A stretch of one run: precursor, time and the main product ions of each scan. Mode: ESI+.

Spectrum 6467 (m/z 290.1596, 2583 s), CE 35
169.0215:7 184.7787:3 227.0863:27 244.9870:5 272.3396:24 272.9907:100

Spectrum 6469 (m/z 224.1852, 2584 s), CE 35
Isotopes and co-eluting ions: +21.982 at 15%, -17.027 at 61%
178.0876:4 182.9279:84 200.9285:4 207.1936:100 208.0983:14

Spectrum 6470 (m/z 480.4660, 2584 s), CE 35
161.9458:21 272.0239:15 282.1042:42 323.3104:26 381.3105:20 385.1255:19 417.0225:18 423.3702:31 426.3616:11 439.3230:47 443.9007:17 444.9684:28 454.9779:14 460.2787:17 460.8810:32 462.1727:100 463.2965:73

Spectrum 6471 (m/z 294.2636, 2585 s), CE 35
231.1997:3 249.0910:100 252.7650:3 276.0429:4 276.7538:5

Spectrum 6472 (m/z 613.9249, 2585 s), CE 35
482.2842:100 502.8076:36 569.2665:22 576.0572:34 578.3269:51 588.6517:30

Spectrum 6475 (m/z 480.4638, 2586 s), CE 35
140.1605:18 300.3520:25 324.1246:21 369.1814:11 386.3247:7 390.2752:10 416.3131:37 424.0667:11 433.7736:21 438.8057:46 439.4753:33 443.9500:11 462.2909:44 463.2444:100 466.9284:16

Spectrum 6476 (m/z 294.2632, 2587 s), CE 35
173.1344:4 230.8211:5 249.0858:100 252.9232:5 276.1383:4 276.9446:4

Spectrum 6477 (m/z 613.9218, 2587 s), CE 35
186.2110:37 319.1107:92 456.3539:66 503.8703:100 543.1004:58 569.0282:92 572.4899:85 593.1810:50 602.2001:35

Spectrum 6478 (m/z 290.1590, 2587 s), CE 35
169.0365:13 184.8896:6 226.8318:37 244.9449:6 272.3114:27 273.0826:100

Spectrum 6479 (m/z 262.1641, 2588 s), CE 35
115.9656:8 184.9163:6 202.1224:15 203.0251:12 206.1126:15 216.0759:25 217.0997:4 221.0950:15 226.9755:26 235.0275:3 241.2371:5 244.2127:51 244.9924:100

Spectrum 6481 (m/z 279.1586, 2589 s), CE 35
148.9160:31 166.8123:4 204.7759:100 261.2339:10

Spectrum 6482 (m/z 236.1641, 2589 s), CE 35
151.0800:8 166.0137:100 221.0471:4

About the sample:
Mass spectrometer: LTQ-FT (Thermo Fisher Scientific)
This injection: blank injection
Dataset: LC-MS analysis of parsley
